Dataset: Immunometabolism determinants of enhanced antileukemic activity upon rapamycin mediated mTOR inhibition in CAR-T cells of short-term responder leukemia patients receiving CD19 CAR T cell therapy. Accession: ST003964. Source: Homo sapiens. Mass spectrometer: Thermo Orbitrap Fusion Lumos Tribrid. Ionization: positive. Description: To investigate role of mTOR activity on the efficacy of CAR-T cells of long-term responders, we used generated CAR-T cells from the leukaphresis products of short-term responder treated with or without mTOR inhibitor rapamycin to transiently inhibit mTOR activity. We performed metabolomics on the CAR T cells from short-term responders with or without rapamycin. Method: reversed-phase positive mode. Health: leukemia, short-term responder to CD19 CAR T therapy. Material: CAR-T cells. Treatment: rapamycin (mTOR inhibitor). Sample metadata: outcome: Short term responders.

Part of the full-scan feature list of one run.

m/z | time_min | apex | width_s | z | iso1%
104.1070 | 16.94 | 4.8e5 | 6 | - | -
259.9354 | 16.94 | 4.7e5 | 5 | - | -
102.5087 | 16.94 | 4.4e5 | 15 | - | -
167.9863 | 16.94 | 4.3e5 | 9 | - | -
177.0910 | 16.94 | 3.9e5 | 5 | - | -
145.9804 | 16.94 | 3.0e5 | 5 | - | -
111.5189 | 16.95 | 1.1e6 | 10 | - | -
785.5823 | 16.95 | 3.9e5 | 17 | - | -
351.1416 | 16.95 | 3.2e5 | 12 | - | -
209.0130 | 16.96 | 7.4e5 | 9 | - | -
886.5803 | 16.96 | 3.6e5 | 7 | - | -
207.0175 | 16.97 | 2.2e6 | 9 | - | -
131.5335 | 16.97 | 8.9e5 | 9 | - | -
312.3265 | 16.97 | 3.8e5 | 9 | - | -
255.9442 | 16.98 | 9.2e5 | 8 | - | -
102.5355 | 16.98 | 6.6e5 | 7 | - | -
314.9437 | 16.98 | 6.5e5 | 6 | - | -
158.9860 | 16.98 | 6.1e5 | 12 | - | -
300.8780 | 16.98 | 5.5e5 | 8 | - | -
239.9667 | 16.98 | 4.4e5 | 5 | - | -
421.8475 | 16.98 | 3.6e5 | 4 | - | -
383.2427 | 16.98 | 3.0e5 | 4 | - | -
275.9123 | 16.99 | 9.6e5 | 7 | - | -
143.9968 | 16.99 | 8.6e5 | 7 | - | -
114.0165 | 16.99 | 8.2e5 | 9 | - | -
410.7618 | 16.99 | 6.4e5 | 5 | - | -
386.1867 | 16.99 | 4.3e5 | 12 | - | -
269.2483 | 16.99 | 4.2e5 | 21 | - | -
343.1154 | 16.99 | 2.8e5 | 8 | - | -
139.0179 | 17.00 | 1.4e6 | 11 | - | -
758.5678 | 17.00 | 5.9e5 | 24 | - | -
291.9278 | 17.00 | 4.6e5 | 7 | - | -
191.1067 | 17.00 | 3.2e5 | 18 | - | -
302.1598 | 17.00 | 3.2e5 | 11 | - | -
832.5838 | 17.00 | 3.0e5 | 8 | - | -
454.4256 | 17.01 | 9.4e5 | 17 | 1 | 46
140.9617 | 17.01 | 7.3e5 | 16 | - | -
120.0255 | 17.01 | 5.1e5 | 13 | - | -
154.0050 | 17.01 | 4.7e5 | 8 | - | -
220.9346 | 17.01 | 3.4e5 | 11 | - | -
111.0391 | 17.02 | 8.7e5 | 10 | - | -
112.9784 | 17.02 | 3.0e5 | 13 | - | -
270.9198 | 17.02 | 2.9e5 | 8 | - | -
223.9886 | 17.03 | 1.9e6 | 34 | - | -
370.3548 | 17.03 | 8.4e5 | 14 | - | -
730.5381 | 17.03 | 5.3e5 | 19 | - | -
354.9320 | 17.03 | 4.9e5 | 27 | - | -
704.5782 | 17.03 | 4.9e5 | 14 | - | -
271.9165 | 17.03 | 4.2e5 | 11 | - | -
477.2304 | 17.03 | 3.2e5 | 13 | - | -
451.2307 | 17.03 | 3.0e5 | 13 | - | -
215.1276 | 17.03 | 2.9e5 | 12 | - | -
814.6876 | 17.03 | 2.8e5 | 14 | - | -
168.0655 | 17.04 | 1.6e6 | 80 | - | -
181.9884 | 17.04 | 8.1e5 | 16 | - | -
689.5597 | 17.04 | 3.0e5 | 16 | - | -
555.2778 | 17.04 | 2.9e5 | 14 | - | -
756.5534 | 17.06 | 9.6e5 | 31 | - | -
109.5216 | 17.06 | 5.4e5 | 14 | - | -
761.5883 | 17.06 | 3.5e5 | 14 | - | -
527.2462 | 17.07 | 2.9e5 | 10 | - | -
703.5752 | 17.09 | 1.0e6 | 30 | - | -
489.2305 | 17.09 | 3.1e5 | 13 | - | -
190.9791 | 17.09 | 3.0e5 | 15 | - | -
112.9667 | 17.10 | 7.2e5 | 31 | - | -
153.9933 | 17.11 | 3.6e5 | 16 | - | -
178.9908 | 17.11 | 3.4e5 | 32 | - | -
729.5909 | 17.11 | 2.8e5 | 18 | - | -
522.3553 | 17.15 | 1.1e6 | 10 | 1 | 37
119.0136 | 17.18 | 4.8e5 | 22 | - | -
195.9935 | 17.19 | 7.6e5 | 45 | - | -
165.9829 | 17.19 | 7.3e5 | 75 | - | -
496.3398 | 17.27 | 8.7e5 | 14 | 1 | 30
113.9636 | 17.31 | 1.6e6 | 20 | - | -
494.8113 | 17.36 | 1.2e6 | 3 | - | -
490.8170 | 17.36 | 1.0e6 | 3 | 1 | 23
508.8272 | 17.36 | 4.5e5 | 3 | - | -
112.0179 | 17.37 | 2.0e6 | 4 | - | -
149.9561 | 17.37 | 4.3e5 | 3 | - | -
173.0302 | 17.38 | 3.5e5 | 50 | - | -
126.9720 | 17.39 | 4.2e5 | 47 | - | -
147.0309 | 17.39 | 3.1e5 | 25 | - | -
118.0862 | 17.49 | 1.1e6 | 2 | - | -
138.9953 | 17.50 | 3.6e5 | 81 | - | -
110.0200 | 17.52 | 1.4e6 | 58 | - | -
132.0036 | 17.52 | 4.6e5 | 58 | - | -
352.2329 | 17.52 | 3.6e5 | 45 | - | -
128.9507 | 17.55 | 1.6e6 | 11 | - | -
115.9640 | 17.59 | 5.5e5 | 3 | - | -
112.0179 | 17.60 | 1.3e6 | 11 | - | -
128.9507 | 17.61 | 2.0e6 | 4 | - | -
118.0862 | 17.62 | 1.2e6 | 9 | - | -
125.9862 | 17.62 | 1.0e6 | 9 | - | -
196.0055 | 17.64 | 3.2e5 | 33 | - | -
115.9641 | 17.71 | 5.2e5 | 7 | - | -
111.9844 | 17.72 | 9.1e5 | 17 | - | -
125.9862 | 17.76 | 9.7e5 | 16 | - | -
139.9879 | 17.78 | 1.2e6 | 41 | - | -
111.9844 | 17.80 | 9.0e5 | 5 | - | -
115.9641 | 17.82 | 4.9e5 | 8 | - | -
